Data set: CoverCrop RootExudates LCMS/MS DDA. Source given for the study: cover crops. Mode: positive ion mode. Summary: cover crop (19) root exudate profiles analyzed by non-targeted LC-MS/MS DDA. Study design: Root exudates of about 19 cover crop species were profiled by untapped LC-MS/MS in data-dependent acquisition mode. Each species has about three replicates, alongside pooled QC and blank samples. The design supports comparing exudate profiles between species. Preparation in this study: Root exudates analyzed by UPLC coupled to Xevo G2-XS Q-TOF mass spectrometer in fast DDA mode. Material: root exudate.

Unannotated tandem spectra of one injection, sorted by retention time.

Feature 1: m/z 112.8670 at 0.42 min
m/e | norm. int.
:--- | :---
68.050 | 27
72.079 | 48
80.055 | 38
83.062 | 26
84.067 | 55
84.081 | 90
84.086 | 100

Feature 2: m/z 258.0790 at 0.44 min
m/e | norm. int.
:--- | :---
71.075 | 2
86.098 | 10
98.983 | 2
104.108 | 100
105.112 | 9
106.065 | 2
108.045 | 5
112.039 | 2
114.056 | 2
124.999 | 58
125.006 | 28
130.068 | 2
143.052 | 2
149.068 | 2
152.034 | 3
166.063 | 11
184.069 | 4
184.079 | 8
185.071 | 2
198.081 | 3
242.091 | 3

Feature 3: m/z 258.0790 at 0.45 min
m/e | norm. int.
:--- | :---
56.054 | 4
60.081 | 2
67.037 | 3
71.070 | 4
80.056 | 6
80.974 | 2
86.094 | 11
97.028 | 5
97.056 | 3
98.984 | 8
100.041 | 2
104.108 | 100
105.110 | 2
108.046 | 2
109.998 | 2
110.026 | 5
112.042 | 12
120.042 | 4
125.002 | 77
125.070 | 2
127.069 | 4
138.053 | 5
142.990 | 3
148.042 | 3
150.053 | 7
150.059 | 3
152.038 | 12
154.041 | 4
156.051 | 3
157.076 | 2
166.060 | 12
166.069 | 11
169.060 | 2
178.048 | 4
195.083 | 3
212.112 | 4

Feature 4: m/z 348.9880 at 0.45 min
m/e | norm. int.
:--- | :---
112.103 | 6
139.988 | 4
140.998 | 11
145.974 | 7
155.011 | 8
156.020 | 9
157.027 | 10
157.037 | 7
159.009 | 22
161.970 | 5
164.117 | 7
167.014 | 5
169.029 | 38
169.037 | 10
171.045 | 44
172.041 | 5
173.019 | 6
173.027 | 7
186.995 | 22
187.008 | 12
187.102 | 5
189.039 | 6
189.963 | 17
200.013 | 16
201.017 | 16
202.018 | 5
213.015 | 5
215.033 | 100
230.995 | 5
232.111 | 6
233.005 | 8
246.022 | 7
259.024 | 32
261.035 | 18
305.032 | 11
331.185 | 8

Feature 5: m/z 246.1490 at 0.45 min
m/e | norm. int.
:--- | :---
84.086 | 3
112.091 | 3
112.098 | 13
112.104 | 4
118.086 | 100
119.091 | 2
129.103 | 18
129.112 | 3

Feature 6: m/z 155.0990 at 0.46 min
m/e | norm. int.
:--- | :---
53.040 | 9
58.065 | 17
69.050 | 7
78.038 | 6
80.974 | 6
81.044 | 12
81.055 | 13
82.047 | 6
82.054 | 5
82.068 | 7
84.954 | 5
85.072 | 5
85.077 | 28
93.042 | 5
94.066 | 6
95.061 | 18
96.060 | 5
97.081 | 6
102.034 | 5
107.063 | 13
107.069 | 13
109.077 | 5
112.088 | 100
113.092 | 5

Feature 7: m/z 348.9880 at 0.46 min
m/e | norm. int.
:--- | :---
99.971 | 16
111.094 | 9
112.100 | 18
127.988 | 14
140.994 | 30
155.091 | 10
156.011 | 14
156.024 | 17
157.040 | 9
167.029 | 11
169.027 | 50
169.974 | 18
171.044 | 100
172.051 | 11
173.026 | 16
174.008 | 14
184.983 | 21
186.992 | 12
187.002 | 38
187.012 | 19
187.106 | 16
187.114 | 12
188.110 | 10
189.962 | 23
200.010 | 25
201.012 | 9
215.031 | 99
215.040 | 67
245.010 | 24
246.014 | 11
246.025 | 24
259.014 | 21
259.025 | 11
261.037 | 32
296.101 | 10
305.027 | 18

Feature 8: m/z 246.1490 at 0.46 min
m/e | norm. int.
:--- | :---
67.059 | 5
73.025 | 9
82.065 | 5
91.051 | 11
94.064 | 5
95.014 | 18
96.089 | 8
97.042 | 6
98.096 | 15
109.068 | 12
110.025 | 8
112.097 | 8
113.027 | 10
116.040 | 5
116.069 | 8
118.088 | 100
119.093 | 12
121.024 | 6
122.061 | 5
123.085 | 5
126.056 | 9
128.034 | 43
129.106 | 12
130.090 | 6
131.080 | 5
131.093 | 8
138.055 | 8
138.093 | 8
139.061 | 5
142.091 | 5
150.062 | 6
156.908 | 6
158.094 | 7
164.033 | 10
175.123 | 8
212.111 | 5

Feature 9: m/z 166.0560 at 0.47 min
m/e | norm. int.
:--- | :---
106.064 | 3
107.073 | 4
120.081 | 49
121.088 | 100
122.092 | 4
122.099 | 4
148.076 | 7

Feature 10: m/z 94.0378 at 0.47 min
m/e | norm. int.
:--- | :---
50.014 | 15
51.026 | 11
65.037 | 14
65.043 | 44
66.040 | 7
67.042 | 6
68.050 | 14
78.031 | 62
78.038 | 63
79.042 | 100
79.050 | 29
92.048 | 7

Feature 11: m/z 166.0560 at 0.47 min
m/e | norm. int.
:--- | :---
106.066 | 5
107.074 | 4
120.081 | 46
121.089 | 100
122.094 | 6
148.077 | 6

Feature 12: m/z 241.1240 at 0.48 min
m/e | norm. int.
:--- | :---
58.065 | 10
68.062 | 9
70.067 | 15
83.057 | 9
84.082 | 51
88.044 | 15
93.072 | 8
95.062 | 14
96.078 | 8
97.032 | 9
98.098 | 14
101.122 | 11
111.034 | 8
116.072 | 11
123.100 | 8
124.081 | 8
126.091 | 8
128.073 | 12
128.106 | 56
129.108 | 12
130.104 | 27
135.098 | 10
147.097 | 8
152.039 | 10
152.105 | 7
163.085 | 15
168.103 | 18
170.083 | 12
170.091 | 10
192.911 | 15
195.100 | 9
196.097 | 100
196.107 | 38
197.106 | 12
213.163 | 14
214.170 | 11

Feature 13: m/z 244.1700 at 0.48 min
m/e | norm. int.
:--- | :---
70.065 | 10
70.071 | 8
82.029 | 3
83.063 | 3
83.085 | 7
86.058 | 3
88.039 | 3
93.062 | 3
96.046 | 7
97.025 | 6
97.030 | 15
98.071 | 4
100.078 | 10
100.113 | 100
104.106 | 4
110.061 | 3
110.100 | 3
111.045 | 14
112.088 | 6
112.114 | 7
114.088 | 17
114.095 | 27
115.037 | 6
115.096 | 3
124.081 | 3
128.071 | 3
131.123 | 8
144.066 | 17
147.096 | 3
152.071 | 3
155.100 | 4
178.129 | 3
188.114 | 4
200.163 | 4
227.179 | 5
244.172 | 5

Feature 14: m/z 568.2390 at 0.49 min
m/e | norm. int.
:--- | :---
112.112 | 2
178.124 | 16
178.134 | 4
208.134 | 6
226.144 | 24
228.159 | 4
244.155 | 100
245.158 | 13
262.162 | 28
262.171 | 14
263.168 | 4
388.199 | 4
550.250 | 74
551.254 | 13
551.269 | 3

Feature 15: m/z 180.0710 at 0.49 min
m/e | norm. int.
:--- | :---
77.039 | 9
79.057 | 4
80.051 | 5
83.065 | 6
91.054 | 10
93.062 | 3
93.070 | 11
94.066 | 5
95.059 | 3
106.064 | 5
106.071 | 4
107.047 | 4
107.072 | 16
107.088 | 4
108.079 | 4
111.085 | 4
116.052 | 4
118.067 | 6
120.039 | 4
120.081 | 58
121.089 | 39
122.058 | 8
122.095 | 15
133.026 | 11
133.091 | 3
134.097 | 60
135.045 | 17
135.106 | 100
136.108 | 6
138.094 | 6
152.060 | 4
162.093 | 8
163.095 | 6
163.117 | 4
164.072 | 7
165.080 | 8

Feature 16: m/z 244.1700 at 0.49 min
m/e | norm. int.
:--- | :---
55.056 | 3
69.032 | 17
70.069 | 9
81.038 | 5
83.082 | 7
83.086 | 19
83.093 | 6
84.045 | 12
85.031 | 4
96.046 | 38
96.079 | 5
96.087 | 5
97.028 | 100
98.061 | 6
99.044 | 5
100.077 | 7
100.113 | 84
102.055 | 4
111.045 | 5
112.078 | 4
112.090 | 3
112.114 | 17
114.089 | 19
114.097 | 17
115.039 | 22
126.052 | 5
127.037 | 20
127.048 | 6
136.079 | 4
144.064 | 35
144.072 | 26
145.054 | 4
162.082 | 12
182.160 | 7
226.145 | 14
228.170 | 4

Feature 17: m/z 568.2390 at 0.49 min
m/e | norm. int.
:--- | :---
178.123 | 13
208.132 | 3
226.142 | 11
226.152 | 10
244.155 | 100
245.158 | 8
262.165 | 24
388.202 | 5
550.249 | 58
551.247 | 4
551.266 | 8

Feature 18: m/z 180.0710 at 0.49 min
m/e | norm. int.
:--- | :---
79.057 | 10
91.054 | 8
93.071 | 5
105.031 | 6
106.067 | 17
107.052 | 7
107.070 | 6
107.075 | 7
110.094 | 4
111.079 | 9
118.067 | 5
120.081 | 52
121.076 | 4
121.086 | 20
121.093 | 15
122.064 | 9
122.092 | 13
122.100 | 15
133.025 | 11
133.032 | 11
134.034 | 5
134.061 | 5
134.094 | 30
134.101 | 32
135.045 | 32
135.105 | 100
136.054 | 7
136.101 | 8
137.114 | 11
138.054 | 6
138.094 | 7
139.046 | 5
151.064 | 4
162.091 | 9
165.078 | 8
180.072 | 7

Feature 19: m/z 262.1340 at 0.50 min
m/e | norm. int.
:--- | :---
83.085 | 3
96.045 | 12
97.029 | 22
112.112 | 6
115.039 | 8
126.055 | 3
127.039 | 8
144.066 | 23
162.076 | 9
226.144 | 11
244.154 | 100
245.159 | 10

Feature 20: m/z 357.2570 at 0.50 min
m/e | norm. int.
:--- | :---
96.083 | 7
100.076 | 4
100.112 | 51
100.119 | 18
101.120 | 2
111.047 | 3
114.092 | 100
115.093 | 4
126.091 | 3
128.069 | 3
131.115 | 6
131.123 | 4
196.171 | 6
209.167 | 39
210.153 | 7
210.173 | 4
213.197 | 58
214.200 | 5
224.128 | 5
226.194 | 11
227.177 | 58
228.173 | 7
230.221 | 14
241.150 | 4
241.165 | 5
244.205 | 21
311.200 | 2
322.248 | 34
323.239 | 5
323.260 | 9
339.268 | 4
339.282 | 4
340.247 | 10
340.263 | 40
341.263 | 5
341.277 | 3

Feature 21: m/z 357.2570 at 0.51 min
m/e | norm. int.
:--- | :---
96.082 | 5
100.112 | 40
111.045 | 3
114.092 | 100
115.092 | 4
115.100 | 8
117.140 | 4
125.075 | 3
128.071 | 4
131.120 | 9
139.088 | 3
163.132 | 4
196.168 | 6
196.178 | 4
209.163 | 23
209.176 | 19
210.159 | 4
213.196 | 53
214.202 | 7
224.133 | 4
226.196 | 6
227.177 | 48
228.182 | 6
230.227 | 9
241.154 | 9
241.165 | 3
244.202 | 21
244.215 | 3
245.202 | 3
322.240 | 10
322.256 | 15
323.260 | 6
339.273 | 10
339.296 | 3
340.261 | 32
341.267 | 3

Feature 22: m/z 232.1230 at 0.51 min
m/e | norm. int.
:--- | :---
72.045 | 19
83.085 | 8
83.091 | 3
85.029 | 27
114.056 | 31
115.037 | 3
115.059 | 3
132.066 | 55
196.131 | 2
214.143 | 100
215.142 | 5
215.154 | 6

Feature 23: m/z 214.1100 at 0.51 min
m/e | norm. int.
:--- | :---
55.053 | 16
72.045 | 93
74.107 | 8
81.069 | 8
82.065 | 6
82.070 | 16
83.085 | 27
83.091 | 11
84.046 | 17
84.098 | 14
85.029 | 67
85.035 | 11
86.026 | 6
96.040 | 9
96.047 | 8
98.098 | 8
101.948 | 6
106.066 | 10
107.051 | 6
107.078 | 5
108.077 | 5
108.087 | 9
109.075 | 8
109.082 | 6
112.076 | 11
112.110 | 8
114.054 | 100
132.062 | 25
132.072 | 39
140.078 | 7
142.085 | 6
146.107 | 17
153.070 | 8
170.053 | 6
174.066 | 5
179.085 | 13

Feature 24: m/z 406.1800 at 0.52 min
m/e | norm. int.
:--- | :---
127.041 | 2
144.059 | 3
144.069 | 9
145.077 | 2
152.040 | 3
162.077 | 6
222.993 | 3
226.147 | 12
226.160 | 3
244.154 | 100
245.159 | 10
301.189 | 3
388.179 | 2
388.201 | 8

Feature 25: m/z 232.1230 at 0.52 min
m/e | norm. int.
:--- | :---
72.044 | 19
72.050 | 5
83.086 | 9
85.029 | 18
96.050 | 3
114.055 | 25
114.061 | 8
115.058 | 2
132.065 | 46
133.071 | 3
196.134 | 4
214.145 | 100
215.147 | 9

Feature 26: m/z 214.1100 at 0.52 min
m/e | norm. int.
:--- | :---
53.043 | 10
55.053 | 8
60.045 | 7
68.051 | 6
69.037 | 7
72.043 | 50
72.050 | 20
83.083 | 47
83.094 | 18
84.046 | 17
85.031 | 100
86.059 | 6
87.064 | 11
94.059 | 6
96.047 | 21
99.045 | 12
109.061 | 5
109.068 | 11
112.083 | 5
112.118 | 8
114.055 | 79
115.038 | 11
115.057 | 6
118.923 | 6
132.064 | 55
134.096 | 5
137.074 | 8
140.060 | 7
145.065 | 6
156.067 | 6
170.102 | 7
179.122 | 6
179.128 | 17
184.154 | 6
187.037 | 6
196.125 | 8

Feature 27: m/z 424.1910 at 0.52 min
m/e | norm. int.
:--- | :---
110.988 | 2
144.069 | 3
195.007 | 2
226.144 | 4
244.155 | 100
245.159 | 10
262.164 | 5
262.179 | 2
312.112 | 3
331.024 | 2
406.207 | 50
407.200 | 3

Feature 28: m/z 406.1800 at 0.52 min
m/e | norm. int.
:--- | :---
61.027 | 2
91.041 | 3
96.081 | 2
99.048 | 2
113.072 | 2
142.127 | 3
144.067 | 12
156.039 | 2
162.077 | 7
163.081 | 3
178.127 | 5
184.142 | 4
207.121 | 2
212.010 | 3
215.043 | 3
226.150 | 8
227.145 | 2
227.151 | 4
232.169 | 2
244.155 | 100
245.159 | 9
262.156 | 2
273.080 | 3
276.973 | 3
305.090 | 2
313.126 | 3
321.909 | 3
370.207 | 2
377.179 | 3
388.201 | 13
388.225 | 4
389.201 | 3
406.175 | 3

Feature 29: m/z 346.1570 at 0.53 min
m/e | norm. int.
:--- | :---
73.031 | 5
86.061 | 4
94.068 | 5
100.078 | 3
104.080 | 4
106.065 | 5
112.116 | 10
116.104 | 4
126.013 | 5
126.051 | 3
132.058 | 6
132.069 | 7
140.075 | 3
141.108 | 3
142.982 | 4
149.040 | 3
153.066 | 5
154.967 | 6
158.915 | 3
169.039 | 3
175.123 | 5
184.027 | 4
202.138 | 6
214.144 | 100
215.031 | 3
215.149 | 20
220.105 | 3
223.159 | 12
226.096 | 3
226.163 | 5
247.171 | 3
248.913 | 4
257.125 | 4
272.075 | 3
283.082 | 4
328.219 | 9

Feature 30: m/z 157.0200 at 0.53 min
m/e | norm. int.
:--- | :---
65.037 | 5
71.014 | 3
83.013 | 4
83.019 | 6
83.049 | 7
84.957 | 2
84.966 | 4
85.029 | 4
85.036 | 5
93.028 | 3
98.096 | 2
107.961 | 2
109.028 | 13
110.045 | 8
111.044 | 100
111.050 | 35
112.044 | 3
127.076 | 2
142.067 | 4
143.087 | 5

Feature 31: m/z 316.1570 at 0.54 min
m/e | norm. int.
:--- | :---
73.044 | 7
104.107 | 8
107.046 | 6
107.085 | 6
108.051 | 10
111.103 | 7
112.038 | 6
112.114 | 100
114.089 | 15
114.113 | 5
123.056 | 7
126.058 | 17
130.087 | 6
133.059 | 15
133.073 | 17
139.058 | 11
140.139 | 17
140.145 | 22
142.054 | 8
143.059 | 7
147.077 | 5
154.090 | 10
158.117 | 6
166.085 | 6
170.045 | 9
173.086 | 7
178.117 | 17
206.027 | 5
209.066 | 8
225.129 | 6
236.178 | 9
240.074 | 9
263.109 | 5
298.080 | 7
299.117 | 6
299.170 | 7

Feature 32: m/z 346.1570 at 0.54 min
m/e | norm. int.
:--- | :---
55.018 | 8
73.026 | 8
81.037 | 6
110.980 | 9
112.119 | 16
114.059 | 18
114.094 | 13
127.065 | 14
136.083 | 12
142.052 | 15
144.028 | 15
144.112 | 12
154.961 | 12
154.968 | 10
170.076 | 8
178.970 | 7
182.022 | 21
192.139 | 9
205.082 | 12
205.982 | 8
214.143 | 100
214.152 | 69
215.143 | 18
215.152 | 22
218.109 | 7
224.005 | 10
241.142 | 11
245.064 | 17
247.074 | 9
248.184 | 7
256.070 | 7
274.160 | 8
280.969 | 7
284.063 | 12
301.084 | 9
328.166 | 9

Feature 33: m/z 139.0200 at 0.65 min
m/e | norm. int.
:--- | :---
66.035 | 5
68.047 | 3
83.015 | 2
84.965 | 5
93.045 | 100
94.028 | 2
94.056 | 4
95.061 | 6
97.044 | 3
98.962 | 3
109.081 | 2
121.031 | 4
121.038 | 17
121.045 | 12
122.029 | 3
122.061 | 3

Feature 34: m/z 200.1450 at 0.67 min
m/e | norm. int.
:--- | :---
55.018 | 7
68.982 | 13
69.008 | 5
70.023 | 15
70.027 | 7
72.046 | 5
82.066 | 6
83.084 | 5
83.090 | 20
93.970 | 12
96.965 | 12
98.073 | 7
102.063 | 6
107.035 | 5
110.085 | 6
112.106 | 23
112.115 | 100
113.010 | 28
113.117 | 31
115.055 | 8
123.053 | 6
125.022 | 5
125.072 | 11
127.090 | 7
129.069 | 6
138.011 | 6
157.089 | 5
158.101 | 5
164.073 | 6
173.063 | 5
185.109 | 6

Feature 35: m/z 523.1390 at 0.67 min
m/e | norm. int.
:--- | :---
120.917 | 63
127.043 | 74
163.065 | 63
166.971 | 66
204.070 | 58
268.967 | 55
306.061 | 50
318.046 | 61
327.907 | 50
348.077 | 58
360.994 | 100
379.167 | 47
393.065 | 55
414.922 | 53
417.096 | 50
437.073 | 87
445.864 | 71
477.028 | 66

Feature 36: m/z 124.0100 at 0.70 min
m/e | norm. int.
:--- | :---
53.041 | 5
54.041 | 5
65.034 | 5
77.041 | 5
78.033 | 100
78.040 | 40
80.048 | 53
81.062 | 10
82.054 | 5
96.069 | 5
106.029 | 4
107.067 | 9
108.047 | 4
109.046 | 11
122.027 | 5

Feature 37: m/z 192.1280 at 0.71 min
m/e | norm. int.
:--- | :---
72.068 | 6
72.986 | 6
80.043 | 6
81.072 | 8
84.967 | 6
94.066 | 15
96.051 | 15
96.081 | 19
96.087 | 10
98.097 | 100
99.100 | 10
100.993 | 6
104.052 | 8
106.065 | 6
111.053 | 6
112.073 | 5
113.084 | 10
114.092 | 14
116.108 | 18
117.058 | 6
118.061 | 6
120.077 | 11
120.086 | 6
121.077 | 6
128.056 | 7
129.079 | 6
131.078 | 9
132.084 | 6
134.079 | 5
146.056 | 6
149.070 | 6
156.144 | 9
165.118 | 15
174.148 | 21
175.051 | 7
177.067 | 6

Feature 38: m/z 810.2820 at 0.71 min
m/e | norm. int.
:--- | :---
97.029 | 8
109.029 | 4
127.039 | 54
133.059 | 5
145.044 | 17
145.052 | 54
153.068 | 3
163.041 | 3
163.054 | 5
163.062 | 22
241.062 | 5
253.072 | 44
271.078 | 17
271.091 | 13
272.090 | 7
289.094 | 26
307.103 | 100
308.095 | 3
308.113 | 5
335.102 | 3
385.116 | 3
403.123 | 8
434.135 | 6
435.112 | 3
451.150 | 9
452.153 | 3
469.154 | 18
469.173 | 6
536.011 | 3
577.195 | 3
578.307 | 4
613.199 | 10
649.180 | 3
748.202 | 4
792.290 | 9
793.275 | 3

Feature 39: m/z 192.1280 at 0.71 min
m/e | norm. int.
:--- | :---
59.049 | 5
77.044 | 5
79.055 | 7
81.070 | 11
82.031 | 5
86.002 | 9
91.057 | 6
94.063 | 5
95.058 | 7
96.079 | 7
98.099 | 100
107.052 | 5
109.951 | 8
110.973 | 10
110.979 | 6
111.042 | 7
111.050 | 7
112.071 | 5
114.094 | 13
119.093 | 7
121.021 | 5
124.045 | 11
128.037 | 5
130.068 | 5
132.096 | 5
133.062 | 5
137.113 | 7
146.070 | 6
147.098 | 5
149.069 | 6
149.093 | 5
156.135 | 6
157.072 | 5
165.097 | 5
166.077 | 5
184.076 | 8

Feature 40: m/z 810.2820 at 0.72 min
m/e | norm. int.
:--- | :---
97.031 | 5
127.038 | 18
127.045 | 5
133.065 | 7
145.043 | 7
145.058 | 8
163.051 | 4
163.060 | 11
169.050 | 6
243.098 | 13
253.050 | 7
253.079 | 16
271.077 | 8
289.091 | 5
290.101 | 8
307.104 | 100
307.117 | 33
308.107 | 10
325.108 | 7
397.108 | 5
433.148 | 11
451.131 | 9
451.147 | 7
451.160 | 6
469.027 | 4
469.150 | 16
534.070 | 5
565.169 | 6
587.984 | 4
595.169 | 5
613.199 | 4
613.215 | 8
653.125 | 5
708.921 | 4
782.744 | 4
792.262 | 5
